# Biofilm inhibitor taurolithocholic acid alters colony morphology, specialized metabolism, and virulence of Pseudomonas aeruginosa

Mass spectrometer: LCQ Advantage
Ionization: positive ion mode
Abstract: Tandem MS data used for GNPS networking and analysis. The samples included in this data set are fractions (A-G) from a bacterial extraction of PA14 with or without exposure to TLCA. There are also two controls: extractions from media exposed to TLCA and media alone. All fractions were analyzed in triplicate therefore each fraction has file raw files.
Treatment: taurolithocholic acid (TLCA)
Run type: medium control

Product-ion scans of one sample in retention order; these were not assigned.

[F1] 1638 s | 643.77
627.74   999
419.56   755
625.25   368
402.10   355
530.76   353
643.98   270
499.67   269
626.08   241
515.88   219
502.84   198
628.66   192
370.58   161
562.19   149
611.04   133
470.59   79

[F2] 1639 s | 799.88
800.20   999
739.39   841
592.76   733
619.85   700
781.13   654
375.93   516
572.00   497
701.02   483
584.29   468
574.17   365
673.85   336
767.24   317
687.03   270
637.03   264
604.20   229
476.04   223
782.09   217
443.79   204
440.60   174
643.58   165
764.11   153
738.10   122

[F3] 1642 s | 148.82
116.54   999
134.49   355
148.68   335
129.76   62
102.50   21
92.85   17
106.75   16
133.75   15

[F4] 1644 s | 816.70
815.19   999
410.13   419
620.67   175
425.84   166
800.27   156
669.20   154
761.91   154
770.55   126
642.94   116
625.19   92
521.98   88
785.01   86
784.19   85
812.41   79
458.35   65
598.99   65
690.28   58
757.60   53
773.19   51
667.80   47
456.03   42

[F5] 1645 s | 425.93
426.30   999
313.70   808
384.02   595
411.45   527
408.19   403
423.70   345
266.38   330
368.77   306
397.73   234
321.85   199

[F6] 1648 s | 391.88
148.88   999
278.66   796
166.67   485
260.41   252
180.66   42
112.46   40
259.50   34
162.90   25
277.41   11
165.77   10

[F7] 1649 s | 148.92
116.53   999
148.88   276
134.47   200
115.73   48
129.85   31
132.62   26
133.67   15
106.68   10

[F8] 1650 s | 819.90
773.16   999
427.79   816
772.03   681
676.55   592
800.57   558
785.06   557
784.10   510
428.85   434
270.82   395
669.70   336
587.49   331
295.02   301
541.59   301
804.06   294
698.02   289
793.32   289
790.43   288
240.71   273
380.06   269
691.11   258
300.88   240
644.08   238

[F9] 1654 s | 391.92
148.95   999
278.63   884
166.66   539
260.33   262
112.57   47
162.81   42
261.53   23
277.41   21
150.05   20
258.95   19
279.86   19
180.69   19
374.89   12

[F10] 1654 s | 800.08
800.33   999
780.94   442
782.38   301
720.91   239
465.22   202
770.96   201
767.24   150
788.29   137
514.55   130
488.04   127
723.04   125
462.00   124
478.35   106
717.03   88
756.13   74
715.47   71
678.68   67
783.92   65
684.02   58
739.29   46
577.43   46
682.36   43

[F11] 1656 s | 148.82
116.56   999
148.89   333
134.50   256
130.73   53
115.91   30
115.30   27
120.82   27
131.71   24
89.46   21
102.51   13

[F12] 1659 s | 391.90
148.89   999
278.67   912
166.64   491
260.33   311
259.38   40
149.84   39
112.39   35
162.95   33
180.63   22
277.72   18
276.11   18
254.50   10

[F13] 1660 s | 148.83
116.55   999
134.41   388
148.85   219
129.80   127
133.50   50
101.74   48
111.49   34
132.25   28
115.88   23
114.98   23
104.58   17
84.66   11

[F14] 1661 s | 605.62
549.13   999
493.05   646
595.05   325
425.62   273
369.42   137
410.06   115
436.97   79
595.98   71
418.85   60
482.85   55
329.25   55
493.86   43
305.50   42
362.50   28
315.46   28
464.12   23
306.15   22
278.80   17
417.97   17
253.63   16
410.69   15
417.28   15

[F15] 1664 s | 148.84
116.54   999
134.50   572
148.67   279
129.67   58
106.03   33
133.15   26
72.73   24
101.75   23
136.30   19
104.68   18
120.92   17

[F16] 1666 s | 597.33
579.00   999
541.10   947
466.64   645
361.50   599
417.60   510
305.68   497
354.59   479
597.03   394
249.55   315
498.38   262
484.76   261
480.44   215
177.55   199
298.42   186
372.71   176
310.38   175
186.41   140
242.45   136
580.13   120
485.55   112
319.63   100
559.83   99

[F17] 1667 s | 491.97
378.71   999
410.27   293
266.67   279
379.76   232
351.73   100
267.36   97
397.13   90
411.51   79
396.17   55
408.44   54
333.75   49
297.62   45
350.27   44
382.88   40
366.24   39
441.87   39
296.94   34
312.48   28
428.40   28
352.65   27
354.16   22
409.39   22

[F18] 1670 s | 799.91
727.49   999
776.72   581
455.72   385
753.26   326
799.77   257
366.18   225
762.96   215
608.92   191
736.91   178
373.35   157
747.85   154
646.75   153
770.00   138
699.07   119
633.09   100
604.78   74

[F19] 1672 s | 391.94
148.92   999
278.64   905
166.68   510
260.57   176
259.93   125
112.61   30
149.87   23
167.58   19
180.66   17
111.82   14
258.37   12

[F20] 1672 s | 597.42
417.65   999
354.44   894
305.73   784
541.14   753
361.44   638
579.00   596
484.77   477
298.30   471
497.79   396
242.48   388
466.74   384
498.66   331
409.67   272
249.13   243
310.52   214
193.52   208
597.27   196
467.88   171
293.12   141
289.75   129
448.44   121
580.03   119

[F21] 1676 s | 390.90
148.92   999
278.63   760
166.69   484
260.39   188
180.61   52
112.42   43
166.06   25
259.19   18
277.68   16
231.93   11
162.97   10

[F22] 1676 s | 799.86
640.78   999
540.22   787
742.63   592
767.25   588
582.73   575
670.08   563
735.62   503
481.04   494
754.89   480
604.52   449
687.29   348
781.16   332
618.45   278
770.62   258
763.52   257
768.16   225
799.49   187
726.79   157
787.80   106
570.88   97
611.32   88
761.66   59

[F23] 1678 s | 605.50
549.12   999
492.95   596
594.94   490
425.61   288
605.11   230
369.44   98
418.41   85
493.65   75
353.84   74
596.04   72
482.72   70
362.11   43
362.72   37
410.03   37
278.81   37
380.84   35
313.47   27
478.31   21
510.43   21
352.55   19
436.87   19
440.81   19

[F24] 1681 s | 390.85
148.90   999
278.66   706
166.65   495
260.41   174
180.71   42
259.60   35
112.62   29
163.00   28
277.46   17
180.07   14
111.41   12

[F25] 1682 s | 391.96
148.90   999
278.65   802
166.69   440
260.45   203
112.44   66
259.75   63
279.66   37
149.93   37
162.86   37
259.14   28
180.62   25
261.47   10

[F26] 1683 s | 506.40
457.48   999
450.81   913
490.36   837
491.74   792
417.38   699
426.12   666
364.27   658
441.78   634
309.81   630
393.92   621
394.62   584
456.48   579
475.61   488
433.22   483
348.50   473
264.14   467
392.94   442
464.66   427
341.40   426
263.51   412
473.73   399
254.41   380

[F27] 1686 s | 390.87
148.91   999
278.64   810
166.65   486
260.48   196
259.76   49
180.68   48
112.57   45
162.85   23
258.67   18
277.77   16
328.84   11

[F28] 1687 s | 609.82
354.76   999
284.63   247
386.45   246
298.59   220
238.56   87
268.81   64
266.85   52
370.67   50
372.51   46
280.90   33
316.23   25
296.54   21
312.44   21
414.75   20
445.85   18
252.10   18
576.47   16
282.55   15
240.69   12
385.52   12
302.38   11
410.63   10

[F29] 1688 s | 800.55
785.29   999
800.21   888
616.77   853
729.71   676
768.14   597
781.73   584
409.64   547
428.56   540
740.16   530
624.01   485
638.10   441
785.94   434
720.44   345
354.12   271
533.87   197
712.47   196
467.16   128
640.45   100
762.24   91

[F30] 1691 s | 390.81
148.90   999
278.64   760
166.64   452
260.23   185
180.68   43
112.69   38
162.91   33
112.07   13
277.51   11

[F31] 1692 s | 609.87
354.76   999
298.60   202
284.67   201
386.37   176
266.89   48
370.61   48
238.54   40
268.85   38
576.66   37
488.70   33
372.51   32
312.59   28
252.74   24
282.80   21
414.80   19
316.42   14
296.61   10
280.92   10
385.60   10
297.66   10

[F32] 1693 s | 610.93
354.79   999
355.78   343
386.41   213
298.61   144
284.68   141
370.62   61
387.49   51
285.68   51
576.73   40
312.65   31
266.92   31
592.47   30
488.70   26
577.79   25
268.87   24
299.60   23
282.69   23
238.62   19
371.89   19
269.88   19
252.80   15
316.39   14

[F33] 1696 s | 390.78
148.87   999
278.65   724
166.69   547
260.60   100
259.98   88
258.68   30
162.81   30
180.72   24
112.57   24
166.05   18
110.45   12

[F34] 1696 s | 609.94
354.74   999
284.63   262
298.55   175
386.32   132
266.86   85
370.56   64
268.85   60
238.34   43
372.36   41
414.74   41
488.69   38
280.93   29
312.60   25
576.60   23
282.53   15
385.19   12
371.61   11

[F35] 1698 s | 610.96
354.79   999
355.76   340
298.58   136
284.52   131
386.44   78
285.49   55
576.70   54
370.67   47
387.46   43
299.66   39
611.20   31
372.63   29
238.51   26
268.95   26
414.62   25
266.75   24
371.69   23
577.66   19
489.76   16
415.88   14
220.84   13
373.63   11

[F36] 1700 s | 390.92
148.91   999
278.67   658
166.66   478
260.33   181
277.93   28
112.71   22
258.64   18
277.32   13
162.95   13
149.88   13

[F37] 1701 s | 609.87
354.76   999
284.64   247
298.50   139
386.43   93
268.83   69
370.68   39
372.43   36
238.57   36
266.85   36
488.81   31
576.68   27
282.50   27
220.80   22
414.70   18
400.88   16
280.99   15
296.59   14
344.24   14

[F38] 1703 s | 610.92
354.78   999
355.79   400
284.65   170
298.63   124
285.68   64
238.56   54
386.25   53
266.97   47
370.59   46
372.63   44
371.69   43
299.59   38
576.47   28
268.92   27
387.49   25
386.87   23
280.97   22
414.80   19
489.84   18
282.76   16
592.43   16
269.93   13

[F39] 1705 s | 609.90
354.78   999
284.65   235
298.44   129
266.79   68
370.60   56
238.66   49
268.87   38
372.39   37
386.24   33
576.77   30
282.75   27
280.92   17
488.80   15
610.09   15
414.86   14
312.43   11

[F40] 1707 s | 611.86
355.81   999
354.83   883
356.78   321
284.67   183
371.79   130
611.78   112
238.71   94
285.69   87
299.47   69
370.65   68
386.27   61
298.62   58
373.43   57
286.43   48
282.32   47
267.05   38
532.54   37
565.46   36
340.69   35
239.64   33
354.22   32
593.78   32

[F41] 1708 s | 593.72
512.03   999
485.96   769
396.82   762
565.48   686
583.93   626
591.72   564
291.76   511
404.26   448
271.04   320
227.62   315
440.84   314
497.76   274
428.03   272
577.37   215
452.98   204
344.82   175
590.92   144
509.36   133
341.91   117

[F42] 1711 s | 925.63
925.25   999
924.11   668
907.16   299
328.20   250
889.11   233
728.69   223
533.79   223
781.05   218
779.09   217
871.33   216
518.06   212
794.06   199
812.76   181
874.78   178
881.40   176
852.52   162
552.19   150
585.56   150
908.70   149
748.51   149
652.27   146
472.01   139

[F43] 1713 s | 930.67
881.87   999
857.04   988
912.40   908
717.99   698
538.97   603
910.34   581
841.94   556
697.25   552
884.72   538
721.56   535
901.33   515
784.75   512
617.06   512
735.38   476
855.29   460
838.63   448
772.41   420
557.18   387
766.30   386
776.97   378
751.36   373
895.35   362

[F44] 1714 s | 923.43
905.31   999
631.30   747
607.00   539
869.35   521
777.38   361
593.18   360
589.48   317
497.39   303
608.77   271
887.31   269
648.96   248
632.35   229
850.93   225
890.87   189
539.19   172
575.29   162
663.23   161
611.29   155
614.21   154
613.33   153
521.12   151
851.72   150

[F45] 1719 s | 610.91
354.78   999
355.80   479
284.61   183
298.48   98
370.65   77
576.63   59
372.48   48
266.97   46
285.68   42
238.50   42
299.49   39
371.68   39
268.91   33
280.93   26
386.50   25
592.45   24
414.82   21
239.51   21
282.17   17
353.97   16
373.44   15
577.66   15

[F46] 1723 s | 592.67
380.14   999
550.64   922
575.19   621
453.39   541
480.06   516
473.05   445
546.13   421
495.79   400
350.43   307
196.55   258
331.30   253
300.88   205
390.64   199
518.59   173
210.17   126
375.59   101
574.28   56

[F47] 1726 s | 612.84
356.78   999
355.75   575
354.76   437
284.54   104
286.58   95
298.49   78
238.43   64
578.69   63
285.61   63
372.62   60
300.41   47
371.65   45
370.76   43
357.71   43
594.34   40
240.43   31
281.93   31
490.52   30
374.49   30
572.97   26
613.14   25
299.44   25

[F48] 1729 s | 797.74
797.48   999
547.00   442
725.17   328
672.37   323
593.11   305
596.48   207
575.08   189
758.88   179
790.39   179
753.15   170
789.42   158
366.38   149
788.22   147
787.07   134
786.11   83
685.90   73
684.96   44

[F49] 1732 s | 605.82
549.21   999
493.21   584
595.03   383
410.15   139
418.60   127
436.93   74
362.28   67
482.69   56
306.43   55
596.12   50
360.11   37
305.74   36
417.61   31
369.74   29
426.29   28
425.59   27
250.36   26
606.05   18
313.42   17
414.13   17
352.51   17
416.54   16

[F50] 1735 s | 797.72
655.20   999
602.65   928
298.40   919
758.89   885
442.57   825
580.75   669
615.35   614
717.73   449
524.01   352
573.06   305
584.22   300
417.54   273
611.13   257
689.40   206
579.46   137
762.17   125
779.47   117

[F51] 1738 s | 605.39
549.14   999
493.06   559
595.00   520
418.06   93
362.24   91
306.25   75
410.01   72
482.93   67
436.83   52
425.56   45
354.18   41
387.76   39
605.77   35
369.59   34
304.16   32
418.70   30
278.77   29
313.69   28
194.53   26
453.19   23
496.36   21
483.78   20

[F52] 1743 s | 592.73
480.91   999
592.74   995
549.19   994
491.26   456
447.36   314
536.23   270
295.28   232
348.86   209
548.23   209
263.04   187
384.39   174
398.12   141
349.77   102
486.87   86

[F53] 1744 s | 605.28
549.09   999
594.97   709
492.93   670
409.96   216
418.07   186
482.70   162
425.43   130
362.36   117
354.01   108
604.89   105
369.56   94
417.30   89
352.45   59
549.83   53
493.57   51
278.71   51
436.97   42
595.89   36
390.95   32
464.12   31
278.07   30
416.11   29

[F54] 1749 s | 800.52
757.69   999
800.41   979
782.10   534
537.82   470
626.77   460
791.92   361
445.76   328
612.79   298
688.11   265
607.68   258
628.76   245
743.52   208
483.27   201
604.69   187
762.23   179
737.21   174
754.89   91
725.83   90
777.37   57

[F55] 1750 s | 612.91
356.81   999
354.77   526
355.75   325
357.68   318
284.67   207
286.52   157
372.67   129
578.69   120
300.44   96
298.57   87
612.93   76
490.82   71
595.31   56
267.07   48
269.16   41
238.52   39
268.46   39
295.42   36
283.72   36
417.73   33
240.17   32
370.62   31

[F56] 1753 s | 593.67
505.70   999
356.13   752
238.75   743
504.86   608
538.16   579
326.96   509
435.02   479
182.41   342
549.73   311
457.00   271
591.04   180
465.53   170
578.62   163
575.02   162
354.73   140
530.09   130
489.96   97
420.98   80

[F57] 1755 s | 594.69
464.46   999
565.91   971
356.52   929
533.70   828
498.09   761
558.88   726
537.89   508
461.95   508
576.89   303
548.41   292
515.46   248
505.83   239
492.28   239
430.15   230
238.73   126
295.06   94

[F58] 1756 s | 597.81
541.16   999
354.42   813
578.96   640
466.70   418
298.50   391
409.99   336
485.03   269
595.73   148
467.88   146
242.51   129
361.63   112
372.28   106
482.85   101
410.77   99
484.12   98
440.51   86
186.29   85
249.44   74
345.79   68
401.98   57
417.66   52
579.92   49

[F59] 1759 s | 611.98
354.81   999
355.80   878
356.79   860
284.66   291
372.71   117
298.60   112
286.46   106
370.53   86
285.77   77
371.76   65
266.89   59
300.66   59
577.79   50
387.38   43
299.58   42
270.77   42
282.78   42
388.28   41
593.41   39
611.82   39
416.75   38
374.51   38

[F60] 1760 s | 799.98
720.19   999
502.89   642
608.56   633
614.21   612
658.84   477
761.20   465
353.01   399
475.89   392
665.00   389
651.51   385
762.94   372
603.32   368
618.61   348
673.60   322
579.79   315
770.50   299
752.99   296
626.11   287
402.35   285
755.92   249
782.11   246
564.59   205

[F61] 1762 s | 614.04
356.83   999
358.83   907
417.89   432
354.70   360
268.68   306
357.78   261
300.41   247
286.62   228
557.08   203
318.69   198
580.51   198
441.74   188
355.75   180
575.00   177
374.18   166
202.17   159
589.72   131
270.89   124
498.58   117
288.67   114
503.65   114
462.81   106

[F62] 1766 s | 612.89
356.77   999
354.73   618
355.84   427
372.34   205
357.78   188
286.76   165
594.59   162
578.59   152
300.48   140
284.71   130
579.60   75
298.64   60
370.63   59
285.58   45
238.54   45
268.96   44
240.53   36
226.55   36
386.59   31
374.45   29
287.72   29
222.84   26

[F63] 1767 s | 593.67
593.43   999
415.03   463
563.45   327
537.40   305
584.71   167
510.83   140
538.26   113
386.39   102
240.59   94
577.17   78
521.33   74
437.69   73
506.45   73
546.83   62
475.34   39
574.76   37
